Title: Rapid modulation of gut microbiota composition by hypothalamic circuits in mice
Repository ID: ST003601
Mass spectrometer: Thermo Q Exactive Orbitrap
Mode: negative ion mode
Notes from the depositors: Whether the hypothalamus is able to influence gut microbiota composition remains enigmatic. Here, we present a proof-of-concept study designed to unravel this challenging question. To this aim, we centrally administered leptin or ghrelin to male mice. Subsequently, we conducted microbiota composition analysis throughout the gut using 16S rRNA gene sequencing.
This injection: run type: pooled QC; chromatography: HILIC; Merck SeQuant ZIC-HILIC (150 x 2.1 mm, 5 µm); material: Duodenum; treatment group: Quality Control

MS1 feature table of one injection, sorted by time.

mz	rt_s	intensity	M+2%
155.0474	201	4.0e4	-
452.3013	201	3.9e4	-
375.1663	205	6.4e5	-
235.0493	205	3.1e5	-
238.0214	205	2.4e5	-
262.0677	205	2.3e5	-
241.0125	205	2.0e5	-
318.1129	205	2.0e5	-
173.0100	205	1.6e5	-
243.9681	205	1.5e5	-
697.4836	205	9.7e4	-
237.0462	205	9.2e4	-
139.0049	205	9.0e4	-
321.1555	205	7.8e4	-
243.0093	205	7.7e4	-
497.2029	205	5.8e4	-
687.3557	208	5.8e5	-
467.1921	208	4.9e5	-
144.0677	208	3.1e5	-
170.0470	208	1.5e5	-
154.0269	208	5.2e4	-
251.0521	211	5.0e5	-
239.0774	211	3.6e5	-
131.0361	211	2.9e5	-
263.0382	211	2.0e5	-
71.0139	211	1.9e5	-
182.0234	211	1.1e5	-
113.0257	211	9.3e4	-
276.9886	211	7.1e4	-
101.0255	211	5.8e4	-
68.9936	211	4.8e4	-
167.0029	211	3.8e4	-
129.0318	211	2.8e4	-
169.0516	215	3.3e5	-
699.4989	215	2.4e5	-
228.9851	215	2.1e5	-
91.0283	215	1.6e5	-
268.0306	215	8.1e4	-
112.9827	215	7.1e4	-
236.0051	215	5.7e4	-
146.0369	215	5.5e4	-
246.9409	215	5.4e4	-
698.4862	215	4.6e4	-
157.8729	215	4.3e4	-
203.9978	215	4.3e4	-
203.0567	215	4.1e4	-
254.0153	218	5.4e5	-
107.0375	218	4.0e5	-
136.0528	218	2.5e5	-
109.0420	218	2.5e5	-
147.0309	218	2.4e5	-
414.0649	218	1.9e5	-
187.8616	218	1.7e5	-
850.3697	218	1.2e5	-
189.8587	218	1.1e5	-
164.0477	218	1.0e5	-
155.8753	218	7.8e4	-
134.0373	218	7.3e4	-
122.0372	218	7.2e4	-
247.0629	218	6.4e4	-
91.0291	218	5.7e4	-
492.2266	218	5.6e4	-
392.1415	218	4.9e4	-
130.0422	218	4.9e4	-
91.0208	218	4.2e4	-
120.0215	218	3.9e4	-
85.0299	218	3.5e4	-
325.2384	218	2.1e4	-
136.8643	221	3.6e5	-
671.4659	221	3.5e5	-
330.0241	221	3.0e5	-
378.1595	221	2.0e5	-
296.0810	221	1.7e5	-
192.0344	221	1.6e5	-
280.0783	221	1.1e5	-
333.0286	221	8.8e4	-
112.9919	221	8.2e4	-
176.0032	221	6.3e4	-
334.0315	221	5.0e4	-
94.9726	221	3.8e4	-
398.1307	221	3.3e4	-
211.9871	221	2.1e4	-
131.0474	225	5.7e5	-
498.3048	225	5.2e5	-
182.9969	225	2.6e5	-
217.0835	225	1.1e5	-
367.0933	225	9.7e4	-
393.0651	225	7.3e4	-
335.1351	225	5.5e4	-
121.0307	225	5.4e4	-
187.0264	225	3.7e4	-
304.0972	228	2.0e5	-
182.9237	228	6.8e4	-
403.1612	228	3.4e4	-
258.9914	231	2.7e5	-
397.0965	231	1.1e5	-
306.1015	231	1.0e5	-
142.0520	231	9.4e4	-
340.0738	231	6.3e4	-
690.3187	231	4.1e4	-
